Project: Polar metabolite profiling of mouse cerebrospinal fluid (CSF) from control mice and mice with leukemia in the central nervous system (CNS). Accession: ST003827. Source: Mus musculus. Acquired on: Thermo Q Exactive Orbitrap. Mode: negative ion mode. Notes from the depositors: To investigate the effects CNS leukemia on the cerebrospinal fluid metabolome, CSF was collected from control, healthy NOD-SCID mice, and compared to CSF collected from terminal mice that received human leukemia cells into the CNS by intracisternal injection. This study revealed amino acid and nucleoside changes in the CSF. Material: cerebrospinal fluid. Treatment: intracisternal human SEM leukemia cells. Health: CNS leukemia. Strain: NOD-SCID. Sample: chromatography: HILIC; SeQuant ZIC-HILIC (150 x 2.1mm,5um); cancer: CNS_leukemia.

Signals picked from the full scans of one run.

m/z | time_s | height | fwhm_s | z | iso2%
383.857 | 1064 | 6.8e5 | 13 | 1 | -
350.976 | 1064 | 6.1e5 | 15 | - | -
162.968 | 1064 | 5.4e5 | 11 | - | -
145.014 | 1066 | 1.3e6 | 8 | - | -
120.067 | 1066 | 1.1e6 | 103 | - | -
432.817 | 1067 | 2.0e6 | 19 | - | -
326.852 | 1067 | 1.8e6 | 21 | - | -
366.845 | 1067 | 1.8e6 | 19 | - | -
472.809 | 1067 | 1.1e6 | 20 | - | -
180.932 | 1067 | 6.5e5 | 24 | - | -
127.004 | 1067 | 5.4e5 | 11 | - | -
182.931 | 1069 | 3.9e6 | 27 | - | -
116.960 | 1070 | 3.2e6 | 16 | - | -
260.880 | 1070 | 1.8e6 | 18 | - | -
138.942 | 1072 | 3.4e6 | 8 | - | -
95.986 | 1072 | 1.5e6 | 29 | - | -
139.976 | 1074 | 2.3e6 | 29 | - | -
306.986 | 1074 | 2.0e6 | 18 | 1 | 9
106.996 | 1074 | 1.8e6 | 172 | 1 | -
220.887 | 1074 | 1.5e6 | 19 | - | -
160.950 | 1074 | 1.2e6 | 37 | - | -
364.992 | 1074 | 8.8e5 | 8 | - | -
200.942 | 1074 | 6.3e5 | 29 | - | -
72.970 | 1074 | 5.3e5 | 27 | - | -
111.009 | 1074 | 5.1e5 | 13 | - | -
432.922 | 1075 | 4.7e5 | 18 | - | -
89.025 | 1080 | 3.4e6 | 142 | - | -
129.019 | 1080 | 2.0e6 | 7 | - | -
127.004 | 1080 | 6.2e5 | 7 | - | -
111.009 | 1082 | 6.4e5 | 164 | - | -
145.014 | 1085 | 1.8e6 | 18 | - | -
129.019 | 1087 | 2.0e6 | 7 | - | -
99.009 | 1087 | 1.0e6 | 126 | - | -
109.041 | 1087 | 8.1e5 | 59 | - | -
127.004 | 1092 | 5.8e5 | 7 | - | -
145.014 | 1100 | 1.7e6 | 28 | - | -
75.009 | 1100 | 1.4e6 | 21 | - | -
96.970 | 1100 | 1.1e6 | 16 | - | -
362.994 | 1101 | 8.7e5 | 16 | 1 | -
416.948 | 1101 | 4.5e5 | 5 | - | -
257.982 | 1101 | 7.7e5 | 7 | 1 | 28
275.013 | 1101 | 6.7e5 | 16 | - | -
96.970 | 1110 | 1.0e6 | 7 | - | -
127.004 | 1110 | 6.1e5 | 23 | - | -
87.009 | 1118 | 7.1e5 | 70 | - | -
123.057 | 1119 | 8.9e5 | 95 | - | -
129.019 | 1121 | 1.9e6 | 11 | - | -
145.014 | 1124 | 1.5e6 | 26 | - | -
96.970 | 1124 | 1.2e6 | 18 | - | -
127.004 | 1124 | 6.3e5 | 10 | - | -
127.004 | 1129 | 5.6e5 | 13 | - | -
129.020 | 1141 | 1.8e6 | 11 | - | -
75.009 | 1141 | 1.6e6 | 30 | - | -
87.009 | 1146 | 7.3e5 | 75 | - | -
127.004 | 1147 | 5.6e5 | 10 | - | -
145.014 | 1160 | 1.4e6 | 87 | - | -
75.009 | 1165 | 1.5e6 | 30 | - | -
306.986 | 1169 | 1.1e6 | 3 | 1 | 8
257.982 | 1169 | 4.4e5 | 3 | - | -
96.970 | 1183 | 1.4e6 | 69 | - | -
80.965 | 1185 | 7.9e5 | 82 | - | -
109.041 | 1187 | 7.1e5 | 75 | - | -
124.040 | 1188 | 8.6e5 | 79 | - | -
75.009 | 1196 | 1.6e6 | 46 | 1 | -
123.057 | 1196 | 7.8e5 | 16 | - | -
127.004 | 1196 | 5.2e5 | 15 | - | -
116.929 | 1196 | 5.0e5 | 121 | - | -
395.969 | 1204 | 1.0e6 | 5 | - | -
129.019 | 1205 | 1.8e6 | 39 | - | -
123.057 | 1205 | 7.8e5 | 7 | - | -
94.993 | 1208 | 1.1e6 | 131 | - | -
127.004 | 1208 | 5.6e5 | 7 | - | -
123.056 | 1210 | 8.1e5 | 21 | - | -
127.004 | 1213 | 5.7e5 | 10 | - | -
99.009 | 1214 | 8.7e5 | 33 | - | -
88.004 | 1218 | 6.9e5 | 92 | - | -
109.041 | 1218 | 6.6e5 | 8 | - | -
75.009 | 1226 | 1.6e6 | 28 | - | -
127.004 | 1226 | 6.1e5 | 13 | - | -
75.009 | 1251 | 1.6e6 | 7 | - | -
